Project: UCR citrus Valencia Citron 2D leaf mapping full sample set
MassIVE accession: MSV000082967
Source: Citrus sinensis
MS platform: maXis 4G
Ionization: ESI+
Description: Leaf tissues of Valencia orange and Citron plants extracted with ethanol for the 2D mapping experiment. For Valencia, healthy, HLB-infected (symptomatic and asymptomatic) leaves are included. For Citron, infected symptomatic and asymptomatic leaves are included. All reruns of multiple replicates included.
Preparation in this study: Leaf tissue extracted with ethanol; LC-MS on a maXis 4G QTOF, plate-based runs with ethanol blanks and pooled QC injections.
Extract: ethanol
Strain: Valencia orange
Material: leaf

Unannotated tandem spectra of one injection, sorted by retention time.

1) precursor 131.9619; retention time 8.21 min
strong (>30%): 121.9657
medium (5-30%): 123.9641 131.9633
weak (<5%): 86.0964 108.9608 108.9860 117.9440 120.9868 121.9926 122.9614

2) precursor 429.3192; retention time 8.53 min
strong (>30%): 429.3210
medium (5-30%): 151.0371 155.8846 181.0500 199.9730 227.8818 315.9483 320.8684 347.1139 349.9299 361.2072 382.8855 383.8853 407.2952 427.2964

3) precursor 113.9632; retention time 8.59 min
strong (>30%): 91.0004 103.0114 113.9649
medium (5-30%): 81.9951 86.9924 89.0892 89.9508 90.9442 91.9966 94.8977 95.0039 100.0070 100.9441 100.9994 104.0089 108.9593

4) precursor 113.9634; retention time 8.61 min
strong (>30%): 91.0018 113.9618
medium (5-30%): 82.0084 90.9472 91.9976 93.0030 100.0049 100.9429 103.9337 103.9837 104.0085 112.0270

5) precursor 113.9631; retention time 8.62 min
strong (>30%): 91.0019 100.0060 102.0064 103.0072 104.0065 113.9636
medium (5-30%): 81.9942 86.9943 90.9481 95.0844 103.1419 107.9435 108.9583 112.0169

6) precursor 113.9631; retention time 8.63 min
strong (>30%): 90.9483 90.9997 91.9945 95.0046 100.0062 102.0072 103.0099 113.9643
medium (5-30%): 89.9509 94.0055 94.1329 100.9434 104.0071 108.9587 110.0110

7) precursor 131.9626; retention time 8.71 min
strong (>30%): 121.9659
medium (5-30%): 123.9600 131.9611
weak (<5%): 78.9515 90.9481 102.8940 103.9398 107.9338

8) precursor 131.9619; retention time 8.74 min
strong (>30%): 121.9659 131.9607
medium (5-30%): 123.9624
weak (<5%): 100.9392 103.9527 107.9397 113.9633 119.9325 120.0206 124.1154 125.9628

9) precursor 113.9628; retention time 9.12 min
strong (>30%): 91.0017 91.9982 113.9640
medium (5-30%): 89.9982 90.9436 98.8979 99.9435 100.9405 102.0093 107.9421 108.9595

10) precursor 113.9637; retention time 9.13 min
strong (>30%): 91.0018 100.0069 113.9607
medium (5-30%): 74.9438 90.9458 91.9990 100.9404 102.9339 103.0121 104.0082 108.9578 112.0124

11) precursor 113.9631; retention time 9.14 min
strong (>30%): 91.0004 92.9965 113.9643
medium (5-30%): 90.9482 91.9637 91.9999 99.9859 100.0100 103.0051 104.0101

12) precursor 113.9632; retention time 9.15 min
strong (>30%): 91.0004
medium (5-30%): 91.9993 94.0015 95.1066 100.0047 103.0112 109.0117 113.9628

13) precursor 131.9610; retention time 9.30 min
strong (>30%): 121.9654
medium (5-30%): 123.9666 131.9602
weak (<5%): 118.0329

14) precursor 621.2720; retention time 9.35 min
strong (>30%): 621.2709
medium (5-30%): 289.9363 402.8719 405.2232 417.1755 420.2276 431.1788 431.2060 432.1909 433.2107 446.2082 461.1886 475.2068 475.2527 519.2298 520.2441 521.2577 523.2579 532.2355 533.2239 547.2394 593.2869

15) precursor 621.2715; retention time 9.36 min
strong (>30%): 621.2699
medium (5-30%): 146.0052 201.9816 245.9371 434.2006 446.1990 447.2267 519.2465 531.4955 544.2432 549.2417 594.2798 595.9506
weak (<5%): 97.1016 186.8891 337.1461 432.1962 487.1666 521.2595 530.3062 555.4736 593.2526

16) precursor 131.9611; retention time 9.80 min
strong (>30%): 121.9659
medium (5-30%): 107.9444 131.9621
weak (<5%): 89.9272 100.9491 103.9467 114.9661 122.9574 123.9639

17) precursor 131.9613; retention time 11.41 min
strong (>30%): 121.9653
medium (5-30%): 123.9629 131.9606
weak (<5%): 82.9366 103.9540 117.9347 121.9365 122.9702

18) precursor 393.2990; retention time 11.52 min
strong (>30%): 393.3003
medium (5-30%): 179.0701 236.1679 264.0923 281.1654 330.8918 343.9339 391.2830
weak (<5%): 349.2349 369.1833

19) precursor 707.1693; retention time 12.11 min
strong (>30%): 707.1688
medium (5-30%): 225.0435 343.0048 374.0944
weak (<5%): 98.1049 167.0583 223.0856 268.9821 285.0141 285.0385 295.1124 328.9757 357.0640 359.0305 373.1111 445.1195 449.0974 476.3898 592.4659 682.9924 692.5726 698.1851

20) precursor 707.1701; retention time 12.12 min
strong (>30%): 707.1747
medium (5-30%): 355.0731 364.9284 373.1052
weak (<5%): 95.0461 109.0252 209.0305 221.1130 223.9403 239.1302 272.8792 285.0217 298.0540 299.0627 303.0607 356.0536 372.1024 375.1060 441.9410 447.1242 649.6390 658.0018

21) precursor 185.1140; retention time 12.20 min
strong (>30%): 185.1159
medium (5-30%): 83.0825 96.9687 114.9565 123.0029 146.9906 162.9884 178.0951
weak (<5%): 121.9593 163.9787

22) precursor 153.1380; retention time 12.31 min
strong (>30%): 121.9655 144.9775 153.1363
medium (5-30%): 123.9662 125.0850 131.9593 133.9680

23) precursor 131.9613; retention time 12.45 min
strong (>30%): 121.9657
medium (5-30%): 123.9631 131.9614
weak (<5%): 122.9699

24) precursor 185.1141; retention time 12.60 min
strong (>30%): 185.1158
medium (5-30%): 77.0410 114.9504 115.9613 132.9708 135.0425 143.9562 145.9544 161.9716 162.9799 164.0018 179.9780
weak (<5%): 94.9424

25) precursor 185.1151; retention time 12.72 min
strong (>30%): 185.1135
medium (5-30%): 106.0516 114.9570 116.9497 117.9796 119.9375 125.0891 161.9634 163.9699 163.9816 172.9898 179.9834
weak (<5%): 162.9921

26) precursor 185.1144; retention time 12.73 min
strong (>30%): 185.1131
medium (5-30%): 114.9526 133.9740 142.0004 161.9747 163.9631 179.9839 181.9869
weak (<5%): 165.9798

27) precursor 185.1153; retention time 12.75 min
strong (>30%): 185.1134
medium (5-30%): 103.0513 115.9591 117.9820 126.9676 134.9590 143.9623 158.9986 161.9650 162.9409 162.9922 163.9943 166.9632 171.9765 172.9895 179.9802
weak (<5%): 114.9508

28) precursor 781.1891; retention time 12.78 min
strong (>30%): 781.1912
medium (5-30%): 287.0082 355.0646 359.0208 372.0999
weak (<5%): 202.1172 225.0436 251.1302 255.1155 267.0019 285.0147 300.0720 357.0675 371.1074 373.1018 387.8916 447.1152 462.0523 678.6886 693.9687 720.2579 779.2443

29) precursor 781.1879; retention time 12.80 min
strong (>30%): 781.1884
medium (5-30%): 299.0598 372.0911 446.1304
weak (<5%): 167.0542 223.0627 267.0073 267.9972 268.9845 281.0544 297.1651 298.0785 357.0688 359.0278 371.0973 373.1003 375.0905 399.1711 445.1872 693.9922 779.5020 779.5668

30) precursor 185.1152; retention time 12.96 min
strong (>30%): 185.1161
medium (5-30%): 115.9608 117.9758 124.9516 126.9718 141.9777 150.9561 161.9685 162.9798 162.9987 163.9859 166.0662 172.9520 172.9895
weak (<5%): 116.9715 125.0711 133.9605 143.9569 179.9757
